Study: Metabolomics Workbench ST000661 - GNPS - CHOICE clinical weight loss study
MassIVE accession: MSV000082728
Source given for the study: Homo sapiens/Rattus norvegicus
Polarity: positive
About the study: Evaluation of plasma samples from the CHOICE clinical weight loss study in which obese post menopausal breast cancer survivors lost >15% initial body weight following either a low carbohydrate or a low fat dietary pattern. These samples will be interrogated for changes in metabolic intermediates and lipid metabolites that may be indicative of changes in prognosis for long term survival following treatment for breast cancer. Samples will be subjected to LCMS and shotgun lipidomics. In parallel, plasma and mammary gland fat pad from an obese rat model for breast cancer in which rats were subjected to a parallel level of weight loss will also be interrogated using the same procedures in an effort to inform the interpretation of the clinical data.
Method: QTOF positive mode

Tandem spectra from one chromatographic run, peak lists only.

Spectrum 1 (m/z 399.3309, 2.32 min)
59.0704:68 101.0960:89 279.2158:999 279.2261:147 279.2456:49 280.2271:492 297.2300:760 298.1996:406 299.1673:76 299.1958:102 316.1964:209 317.1609:262 339.0553:162 339.2642:676 378.6704:114

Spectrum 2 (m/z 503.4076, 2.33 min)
467.3897:490 485.3987:999

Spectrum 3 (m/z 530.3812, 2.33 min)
104.1080:11 146.8740:12 232.9829:264 250.9968:28 295.2040:11 341.2967:27 427.2664:13 471.3033:166 489.2228:999 489.2801:14 489.3148:27 507.2589:14 530.3748:275

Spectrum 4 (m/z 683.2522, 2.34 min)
146.8747:26 195.0416:33 232.9789:53 294.9973:36 324.9102:103 342.9130:13 425.6724:19 427.0127:999 445.0241:145 487.0721:26 489.2335:16 554.3301:11 554.8344:38 683.2515:679

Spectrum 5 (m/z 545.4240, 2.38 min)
104.1087:442 166.9375:195 184.0732:460 193.1349:105 195.0365:132 351.1948:177 351.2318:141 353.1881:177 451.2349:120 485.2358:125 486.2690:707 487.2776:999 504.1860:466 506.3569:467 510.2746:128 515.2585:128 515.8104:300 527.3925:87

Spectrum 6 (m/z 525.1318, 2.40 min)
86.0995:65 104.1082:205 105.1137:17 125.0012:95 166.0628:19 184.0733:999 185.0766:60 258.1067:35 341.3022:68 447.2926:23 506.3593:452 507.3612:221 522.7214:34

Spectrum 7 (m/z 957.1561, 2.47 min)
104.1081:81 184.0728:35 341.2970:13 487.2783:87 524.3704:15 546.3511:448 562.3198:23 642.2700:13 673.9630:17 674.9689:27 786.4857:26 815.9730:16 816.0172:236 816.0870:14 897.1632:16 901.4694:50 937.5433:27 957.1446:999

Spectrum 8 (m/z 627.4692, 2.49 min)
104.1088:119 184.0743:33 219.1788:18 239.0008:6 343.9939:23 486.2253:12 506.3541:24 506.3804:6 522.0956:6 524.3754:21 543.3467:11 567.2535:13 586.3568:7 586.3926:20 596.7952:10 609.2271:27 610.3835:10 627.4645:999

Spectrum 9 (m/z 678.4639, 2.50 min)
124.9985:9 184.0734:253 185.0729:18 322.2114:7 523.8101:7 524.3655:7 577.2993:10 617.1927:17 617.2736:12 618.1808:37 618.2745:7 618.3570:12 619.3307:7 647.8478:8 660.4099:8 660.4588:10 676.3260:13 678.4662:999

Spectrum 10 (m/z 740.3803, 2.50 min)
104.1087:17 487.2768:187 487.3177:10 546.3512:999 546.6662:11 680.2736:14 740.3831:181

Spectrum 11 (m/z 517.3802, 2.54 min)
116.9710:140 134.9786:71 146.8739:83 167.0349:39 177.0228:41 195.0366:999 219.1378:23 232.9831:151 233.9977:47 234.9755:35 235.0771:762 237.1462:440 239.1704:260 301.1515:53 321.2227:55 457.1562:131 459.2833:600 499.1292:68

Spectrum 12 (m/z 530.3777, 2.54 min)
60.0847:10 104.1066:75 161.0206:25 321.2126:58 341.3081:84 427.2801:156 445.3383:27 471.1737:148 471.3070:445 489.1860:185 489.2081:101 489.3370:57 530.3795:999

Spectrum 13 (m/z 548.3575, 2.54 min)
104.1045:40 488.1133:27 488.2845:195 489.2837:326 489.3002:66 489.3118:13 548.3609:999

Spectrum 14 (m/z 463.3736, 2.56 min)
195.0335:78 232.9781:120 321.2088:100 403.2157:999 403.2611:23 463.3732:366

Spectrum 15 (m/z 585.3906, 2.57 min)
116.9672:14 163.1118:54 164.1154:16 195.0399:55 197.0421:14 203.1409:21 204.1442:32 205.1545:16 219.1753:912 220.1772:959 221.1803:423 465.3123:16 465.3672:16 525.2120:40 525.2372:43 568.3582:24 583.5413:18 585.3917:999

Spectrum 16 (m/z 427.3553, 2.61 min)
133.1042:152 165.0929:669 165.1053:127 175.1173:543 191.1065:45 203.1084:47 205.1299:141 232.9916:401 326.2041:119 367.2508:126 391.3451:65 427.3603:999

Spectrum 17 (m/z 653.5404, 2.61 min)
59.0663:37 184.0718:58 337.0266:15 371.2238:34 393.0953:16 459.3474:17 469.1110:35 525.1850:114 580.2256:19 581.2452:313 597.2347:36 635.2412:20 635.2786:17 637.3043:999 637.3690:10 653.5429:223

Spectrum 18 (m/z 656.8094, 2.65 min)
337.0231:39 338.0236:31 393.0844:30 469.1171:27 525.1777:49 526.1801:36 527.1824:57 527.2089:22 581.2432:281 582.2402:71 582.2662:26 583.2495:324 637.3044:585 638.3031:27 639.3102:999 640.3173:18 654.3315:75 656.8080:107

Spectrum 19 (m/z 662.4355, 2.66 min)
86.1046:23 125.0026:43 184.0733:253 582.2590:34 644.3157:222 662.4354:999

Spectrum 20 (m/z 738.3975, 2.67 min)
60.0453:10 100.1138:13 102.0931:130 102.1319:23 337.0260:16 393.0800:82 469.1252:10 525.1788:69 581.2402:202 581.2685:10 637.3019:620 659.3002:40 678.2911:23 678.3408:18 694.2808:24 720.2849:12 736.2801:27 738.3926:999

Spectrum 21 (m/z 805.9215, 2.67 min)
321.2172:36 393.0858:10 525.1796:180 581.2407:439 581.2774:37 637.3068:999 637.3538:38 654.3258:52 656.2789:260 656.3119:65 665.2755:26 794.9075:43 797.4080:913 803.3552:29 805.9199:951

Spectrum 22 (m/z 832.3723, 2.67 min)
116.9686:71 134.9780:16 195.0357:999 196.0391:180

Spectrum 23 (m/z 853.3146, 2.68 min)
195.0359:17 217.0175:348 657.2205:8 659.0012:11 659.2855:650 660.3148:7 853.3140:999

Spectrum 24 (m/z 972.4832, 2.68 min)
525.1808:23 581.2420:147 637.3042:999 654.3304:256 972.4812:207

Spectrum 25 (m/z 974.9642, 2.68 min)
525.1796:21 581.2419:188 582.2459:18 637.2478:13 637.3018:999 638.3086:44 639.3068:34 640.3154:25 654.3283:137 656.3200:11 656.3571:14 656.7947:11 656.8306:11 659.2856:738 966.4495:30 971.9243:17

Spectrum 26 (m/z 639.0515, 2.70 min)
147.1169:11 239.0475:17 337.0237:78 338.0289:45 338.0472:13 393.0845:61 394.0876:52 395.0904:10 414.0559:11 469.1161:26 470.1229:47 525.1830:84 526.1823:259 527.1885:48 581.2453:130 582.2463:999 583.2498:252 636.2676:12

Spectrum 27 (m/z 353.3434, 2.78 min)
85.0438:35 95.0936:21 123.1152:42 127.0864:43 146.8733:245 148.8876:146 151.1502:40 165.1838:28 190.9368:30 195.0359:84 232.9324:33 232.9813:999 250.9911:151 293.0027:635 293.0319:70 309.0438:29 335.3536:30 353.3399:410

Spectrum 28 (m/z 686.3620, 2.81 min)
283.1080:18 313.1190:19 355.0698:13 369.1814:34 429.0817:22 492.3942:32 557.2049:67 613.2675:124 624.0617:27 643.4951:18 669.3278:999 686.3546:365

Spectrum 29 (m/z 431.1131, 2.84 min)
116.9689:204 134.9769:29 152.9866:15 195.0352:671 237.0828:999 389.8687:10 431.1132:96

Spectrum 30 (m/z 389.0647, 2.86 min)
116.9686:363 134.9787:49 152.9893:24 195.0358:999 329.0072:16 371.0544:166 389.0659:55

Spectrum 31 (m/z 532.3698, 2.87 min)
104.1067:54 195.0380:37 473.2954:290 473.3161:101 532.3680:999

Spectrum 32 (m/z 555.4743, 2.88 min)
59.0650:283 282.0493:50 555.4753:999

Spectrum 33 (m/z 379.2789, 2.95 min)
116.9629:34 149.0220:445 214.9511:273 379.2806:999

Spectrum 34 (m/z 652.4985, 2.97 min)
177.1180:41 184.0738:21 309.2789:171 309.2893:270 635.4783:567 652.5024:999

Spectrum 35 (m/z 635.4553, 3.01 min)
293.0027:9 337.2033:66 355.2135:185 355.2298:92 617.4603:27 635.4559:999

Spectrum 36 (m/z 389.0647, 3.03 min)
114.9501:14 116.9682:348 134.9783:42 152.9895:36 159.0173:10 195.0359:999 310.9960:11 371.0528:179 389.0659:75

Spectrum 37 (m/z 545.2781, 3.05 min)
144.9476:14 165.0241:10 165.0289:33 183.0394:233 229.0017:454 305.0367:21 351.2026:30 379.1064:117 435.1682:999 435.1953:81 545.2766:411

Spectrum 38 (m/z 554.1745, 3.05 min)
207.0361:70 223.0611:242 266.9963:397 281.0485:353 341.0206:90 355.0695:763 355.0829:260 371.1032:999 371.1336:47 519.1368:55 537.1508:376

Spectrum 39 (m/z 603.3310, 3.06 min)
59.0647:68 195.0416:124 435.1681:93 603.3293:999

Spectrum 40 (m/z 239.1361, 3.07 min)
105.0359:456 116.9694:96 127.0507:201 163.0772:999 170.0796:116 197.0873:375 197.0975:250

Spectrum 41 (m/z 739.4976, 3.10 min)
195.0334:999

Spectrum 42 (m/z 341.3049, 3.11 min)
57.0813:56 59.0672:172 81.0837:101 91.0528:118 214.9500:55 245.2242:117 281.2498:999 305.0730:130 323.2161:201 323.2283:357

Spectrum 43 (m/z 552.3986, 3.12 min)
125.0009:36 184.0718:521 552.3985:999

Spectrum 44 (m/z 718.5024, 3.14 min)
184.0716:190 195.0352:33 196.0362:7 524.3804:22 598.1663:23 658.2372:12 718.4996:999

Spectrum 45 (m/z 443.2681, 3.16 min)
179.1061:12 308.2233:32 309.2106:999 323.2246:102 327.2194:128 383.2466:167 383.2872:18 443.2665:937

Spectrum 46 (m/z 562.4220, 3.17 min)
104.1077:49 184.0728:42 195.0349:15 216.9844:6 217.0171:601 218.0220:209 367.2748:21 368.2837:54 368.2974:8 457.3585:14 502.2721:62 521.2670:35 527.3364:10 562.4213:999

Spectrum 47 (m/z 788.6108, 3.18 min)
133.0888:35 184.0736:42 309.2083:297 310.2144:200 327.2185:35 383.2468:103 384.2526:80 401.2587:66 402.2604:81 443.2680:887 444.2714:999 476.3012:39 635.4927:29 636.4937:153 654.5020:213 727.5413:56 728.5405:667 771.5865:68

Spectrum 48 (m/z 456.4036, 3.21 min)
344.9390:50 421.3605:56 456.4015:999

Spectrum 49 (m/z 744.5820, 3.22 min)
89.0629:28 133.0804:5 184.0723:75 225.2571:14 309.2051:24 324.9136:32 357.3289:9 426.9995:19 445.0115:28 503.3047:56 684.4177:47 685.4274:35 685.4448:29 727.4764:49 727.5202:36 727.5652:146 744.5837:999

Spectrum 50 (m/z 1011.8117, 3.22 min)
309.2104:74 383.2472:25 401.2568:19 635.4943:33 653.5027:32 667.5190:997 727.5392:140 1008.6097:13 1011.8110:999

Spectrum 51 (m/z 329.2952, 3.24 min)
57.0776:22 59.0640:159 98.9859:133 255.2665:142 329.2968:999

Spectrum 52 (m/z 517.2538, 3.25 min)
146.8716:46 148.8891:38 232.9819:450 251.0027:49 323.2249:60 323.2472:36 515.6044:30 517.2556:999

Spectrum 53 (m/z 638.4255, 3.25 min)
59.0656:144 59.0740:48 232.9779:34 232.9896:79 233.9875:44 233.9974:11 293.0077:38 326.0388:27 504.2381:272 504.2722:150 517.2617:17 518.2567:219 525.1758:34 560.2863:53 578.2792:380 582.2430:196 638.4246:999

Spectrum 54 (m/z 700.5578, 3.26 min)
89.0604:21 113.1312:9 133.0881:30 155.1804:14 169.1966:7 177.1156:18 221.1364:12 313.3104:29 357.3391:31 517.3863:34 641.3797:72 641.4043:7 659.2891:45 683.5359:170 700.5546:999

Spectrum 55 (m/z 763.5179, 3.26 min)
309.2078:120 353.2545:33 383.2410:52 383.2866:21 401.2515:49 419.2201:40 419.2320:28 569.2974:25 580.3785:34 635.4906:104 653.4910:107 653.5095:23 703.4733:38 705.4482:28 722.4485:72 727.5419:166 745.4940:29 763.5135:999

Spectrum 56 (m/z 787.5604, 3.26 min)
184.0771:43 309.2101:264 383.2513:104 401.2639:64 443.2693:594 503.1945:10 503.2277:19 503.2862:29 635.4816:151 653.5024:95 705.4656:176 727.5054:23 727.5433:268 727.5856:12 749.4683:47 787.5609:999

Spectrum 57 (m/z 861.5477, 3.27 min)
232.9830:103 325.0321:126 503.2381:371 503.2682:22 517.2504:173 575.4547:19 576.9902:9 577.2739:812 802.4663:33 802.4943:11 861.5443:999

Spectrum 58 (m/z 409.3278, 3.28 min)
81.0194:153 116.9734:147 195.0330:308 207.1544:146 214.9982:572 217.0149:649 221.1746:688 222.1783:791 250.1784:851 251.1798:265 251.1969:161 267.1827:166 307.2452:357 308.2471:506 327.2225:999 345.2289:189 363.3082:517 409.3296:500

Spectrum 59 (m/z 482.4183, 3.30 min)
85.0290:20 323.2253:93 381.1885:304 397.1925:52 441.1920:55 441.2009:136 482.4250:999

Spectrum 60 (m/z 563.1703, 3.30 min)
116.9745:23 117.0110:222 195.0357:95 195.0417:15 369.0400:185 369.0674:41 371.0605:21 405.2281:43 481.2188:47 533.1584:198 563.1741:999

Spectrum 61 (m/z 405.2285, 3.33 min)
116.9672:100 195.0355:547 272.9745:28 323.2254:999 323.2517:15 341.2362:192 364.2531:27 405.2321:181

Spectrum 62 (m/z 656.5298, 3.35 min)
89.0597:22 133.0847:48 177.1097:52 204.1973:17 313.3145:28 354.1988:15 357.3317:39 582.2824:76 583.2861:64 639.3471:999 639.5084:176 656.5277:985

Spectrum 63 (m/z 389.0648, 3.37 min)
116.9688:353 134.9788:49 152.9897:23 195.0362:999 329.0089:14 371.0550:165 389.0659:49

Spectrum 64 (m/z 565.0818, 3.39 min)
116.9696:32 161.0328:12 195.0360:268 295.0017:14 310.9991:51 329.0067:153 353.0418:16 353.0567:10 371.0540:999 565.0848:94

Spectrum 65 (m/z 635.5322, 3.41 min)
276.0912:999 337.1955:368 355.2149:378 618.1820:996 618.3206:498

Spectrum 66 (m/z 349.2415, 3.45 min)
195.0337:199 195.0697:66 219.0844:94 288.9340:27 307.1759:111 307.9862:313 314.9554:56 349.2411:999

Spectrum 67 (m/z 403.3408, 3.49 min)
59.0618:40 85.1036:32 101.0612:64 125.0976:96 195.0352:120 209.0842:83 321.2070:155 385.3339:999 403.3373:115

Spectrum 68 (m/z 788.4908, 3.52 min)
59.0639:30 59.0773:11 184.0739:241 788.4942:999

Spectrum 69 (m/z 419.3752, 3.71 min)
59.0750:193 337.2393:999 401.3549:671

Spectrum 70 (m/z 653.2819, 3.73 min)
99.0272:7 197.0032:11 352.9942:9 409.0655:15 485.0858:6 485.1105:29 541.1575:163 597.2192:303 597.2547:32 653.2776:999

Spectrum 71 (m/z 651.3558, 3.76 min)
116.9663:46 195.0345:83 195.0558:23 353.1862:120 557.1601:26 595.2853:149 595.3093:27 651.3612:999

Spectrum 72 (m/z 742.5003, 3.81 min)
184.0713:110 742.4946:999

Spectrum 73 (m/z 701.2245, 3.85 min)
146.9684:38 377.0550:46 457.0058:38 589.1052:114 645.1639:359 701.2271:999

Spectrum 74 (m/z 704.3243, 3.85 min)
371.0966:40 631.2269:117 687.2253:999 687.2971:727 704.3231:303
